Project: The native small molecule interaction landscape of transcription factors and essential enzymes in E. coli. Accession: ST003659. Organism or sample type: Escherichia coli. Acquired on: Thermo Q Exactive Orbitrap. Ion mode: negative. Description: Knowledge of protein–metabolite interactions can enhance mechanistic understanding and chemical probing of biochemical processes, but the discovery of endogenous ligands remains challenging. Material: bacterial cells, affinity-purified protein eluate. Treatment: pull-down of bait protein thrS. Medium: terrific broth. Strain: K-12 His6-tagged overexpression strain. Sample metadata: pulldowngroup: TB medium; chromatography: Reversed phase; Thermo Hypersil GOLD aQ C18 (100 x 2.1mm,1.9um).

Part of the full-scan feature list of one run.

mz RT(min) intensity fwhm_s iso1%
223.097 3.99 1.5e4 67 -
202.108 4.01 3.4e4 23 -
325.165 4.01 3.3e4 6 -
154.964 4.03 1.2e4 14 -
287.150 4.05 1.9e4 52 -
317.124 4.05 1.6e4 46 -
245.066 4.05 1.6e4 28 -
210.113 4.07 3.2e4 22 -
349.186 4.07 3.2e4 18 -
365.181 4.07 1.3e4 9 -
166.123 4.09 3.3e4 18 -
116.042 4.09 1.8e4 19 -
170.031 4.09 1.8e4 15 -
195.050 4.09 1.3e4 20 -
253.082 4.12 1.0e5 8 -
214.144 4.12 3.0e4 12 -
170.035 4.12 2.6e4 144 -
330.308 4.12 1.8e4 41 -
409.207 4.12 1.7e4 29 -
137.096 4.12 1.4e4 19 -
309.170 4.14 5.2e4 9 -
293.175 4.16 1.3e4 8 -
405.213 4.18 2.4e4 24 -
331.139 4.18 2.1e4 87 -
169.069 4.18 1.4e4 9 -
178.976 4.18 1.3e4 9 -
233.190 4.20 1.7e4 38 -
245.139 4.20 1.6e4 27 -
247.170 4.20 1.4e4 41 -
195.065 4.22 2.3e4 269 -
299.113 4.22 1.8e4 60 -
311.186 4.24 4.6e4 6 -
239.059 4.24 1.5e4 34 -
393.213 4.26 5.5e4 18 -
150.063 4.26 1.6e4 42 -
187.115 4.26 1.3e4 8 -
327.145 4.29 1.6e4 10 -
242.103 4.29 1.5e4 9 -
286.002 4.29 1.5e4 14 -
125.899 4.31 1.1e5 42 -
121.031 4.31 4.7e4 137 -
116.938 4.31 2.1e4 15 -
194.045 4.33 9.4e4 10 -
227.004 4.33 2.1e4 69 -
271.228 4.35 1.5e4 17 -
194.988 4.37 1.9e4 49 -
168.972 4.37 1.5e4 14 -
161.035 4.39 1.9e4 168 -
180.102 4.39 1.3e4 15 -
187.133 4.41 3.4e4 175 -
250.144 4.41 1.6e4 26 -
130.991 4.41 1.5e4 28 -
468.855 4.44 1.5e4 11 -
211.170 4.44 1.4e4 14 -
223.097 4.44 1.4e4 17 -
186.084 4.46 1.4e4 9 -
159.083 4.46 1.3e4 10 -
198.113 4.48 1.0e5 9 -
169.016 4.48 2.9e4 181 -
213.025 4.48 1.6e4 6 -
167.107 4.48 1.5e4 24 -
293.175 4.50 1.6e4 22 -
235.072 4.52 5.0e4 6 -
305.124 4.52 1.5e4 11 -
130.094 4.52 1.3e4 11 -
231.123 4.52 1.2e4 9 -
137.096 4.54 1.6e4 8 -
270.215 4.56 1.5e4 32 -
118.050 4.56 1.4e4 10 -
317.160 4.58 7.7e4 33 -
456.803 4.58 2.0e4 89 -
209.118 4.58 1.7e4 37 -
341.160 4.58 1.5e4 8 -
146.986 4.61 6.9e4 19 -
210.983 4.61 2.2e4 20 -
117.045 4.61 1.5e4 15 -
125.899 4.63 1.3e5 32 -
279.087 4.63 3.0e4 5 -
226.006 4.63 2.6e4 161 -
359.171 4.63 1.8e4 13 -
307.139 4.63 1.7e4 13 -
233.924 4.63 1.7e4 22 -
204.087 4.63 1.7e4 9 -
116.960 4.63 1.6e4 24 -
197.902 4.63 1.3e4 10 -
226.071 4.65 5.3e4 11 -
451.255 4.65 2.4e4 22 -
191.070 4.65 1.3e4 8 -
228.160 4.67 1.3e5 8 -
207.138 4.67 6.3e4 19 -
257.175 4.67 2.1e4 6 -
341.288 4.69 1.7e4 27 -
189.127 4.69 1.6e4 50 -
219.050 4.69 1.4e4 10 -
391.197 4.71 2.4e4 107 -
150.956 4.71 1.7e4 34 -
402.883 4.71 1.5e4 8 -
195.029 4.71 1.5e4 9 -
357.192 4.71 1.5e4 11 -
196.024 4.71 1.5e4 15 -
165.058 4.73 1.2e5 8 -
173.117 4.73 4.2e4 366 -
194.939 4.73 4.1e4 259 -
134.972 4.73 1.8e4 20 -
169.069 4.73 1.7e4 17 -
226.108 4.73 1.6e4 29 -
239.059 4.73 1.4e4 9 -
193.050 4.75 1.6e4 38 -
182.008 4.78 4.2e4 11 -
137.096 4.78 1.6e4 9 -
133.067 4.80 2.0e4 8 -
186.981 4.82 2.1e4 14 -
327.145 4.82 1.7e4 42 -
449.239 4.82 1.6e4 13 -
209.118 4.82 1.5e4 17 -
221.066 4.82 1.4e4 19 -
232.924 4.84 1.0e5 93 -
285.207 4.84 3.0e4 17 -
181.013 4.84 1.7e4 23 -
202.108 4.84 1.6e4 32 -
271.155 4.84 1.4e4 6 -
158.992 4.86 1.9e4 78 -
343.139 4.86 1.9e4 9 -
162.981 4.86 1.9e4 42 -
303.144 4.86 1.9e4 59 -
125.899 4.92 1.1e5 8 -
255.160 4.92 1.8e4 47 -
285.098 4.92 1.7e4 38 -
219.050 4.92 1.6e4 9 -
187.115 4.92 1.5e4 13 -
212.092 4.92 1.4e4 8 -
350.839 4.95 1.8e4 36 -
149.078 4.95 1.2e4 9 -
390.831 4.97 2.4e4 116 -
177.055 4.97 1.9e4 252 -
207.050 4.99 2.6e4 213 -
331.176 4.99 2.6e4 85 -
201.149 4.99 1.7e4 32 -
107.016 4.99 1.4e4 19 -
343.176 5.01 1.8e4 42 -
109.039 5.01 1.8e4 19 -
271.155 5.01 1.8e4 5 -
116.024 5.01 1.2e4 8 -
210.113 5.03 1.6e4 10 -
330.308 5.03 1.6e4 14 -
204.087 5.03 1.4e4 17 -
125.899 5.07 1.3e5 23 -
135.029 5.07 6.6e4 151 -
302.985 5.07 2.1e4 110 -
341.160 5.07 1.9e4 33 -
169.069 5.07 1.8e4 15 -
215.009 5.07 1.4e4 9 -
389.181 5.07 1.4e4 6 -
241.144 5.09 1.4e5 23 13
174.954 5.09 6.4e4 120 -
235.953 5.09 5.5e4 24 -
163.024 5.09 4.3e4 164 -
171.977 5.09 3.4e4 194 -
271.191 5.09 3.1e4 8 -
132.867 5.09 2.6e4 46 -
313.931 5.09 2.6e4 47 -
290.893 5.09 2.4e4 23 -
345.155 5.09 2.1e4 101 -
166.992 5.09 2.1e4 8 -
359.171 5.09 2.1e4 42 -
193.035 5.09 2.0e4 108 -
299.113 5.09 1.9e4 32 -
249.098 5.09 1.7e4 13 -
134.046 5.09 1.7e4 13 -
269.077 5.09 1.7e4 10 -
157.013 5.09 1.6e4 28 -
210.040 5.09 1.6e4 17 -
350.860 5.12 6.7e4 23 -
155.030 5.12 4.1e4 8 -
132.065 5.12 1.7e4 8 -
305.124 5.12 1.7e4 30 -
259.154 5.12 1.7e4 10 -
201.039 5.12 1.6e4 71 -
331.139 5.12 1.6e4 5 -
221.118 5.12 1.6e4 27 -
149.096 5.12 1.5e4 32 -
167.107 5.12 1.5e4 28 -
195.029 5.12 1.5e4 27 -
250.144 5.12 1.4e4 5 -
159.083 5.12 1.3e4 10 -
176.935 5.14 3.8e4 23 -
165.091 5.14 2.2e4 205 -
343.139 5.14 1.5e4 32 -
217.853 5.16 5.6e4 29 -
131.016 5.16 2.5e4 302 -
256.846 5.18 4.2e4 18 -
239.059 5.18 1.9e4 20 -
212.092 5.18 1.7e4 14 -
218.851 5.18 1.6e4 13 -
225.185 5.18 1.5e4 28 -
300.018 5.20 3.3e4 33 -
270.904 5.20 3.1e4 28 -
214.859 5.20 2.9e4 19 -
180.841 5.20 2.1e4 30 -
297.170 5.20 1.9e4 23 -
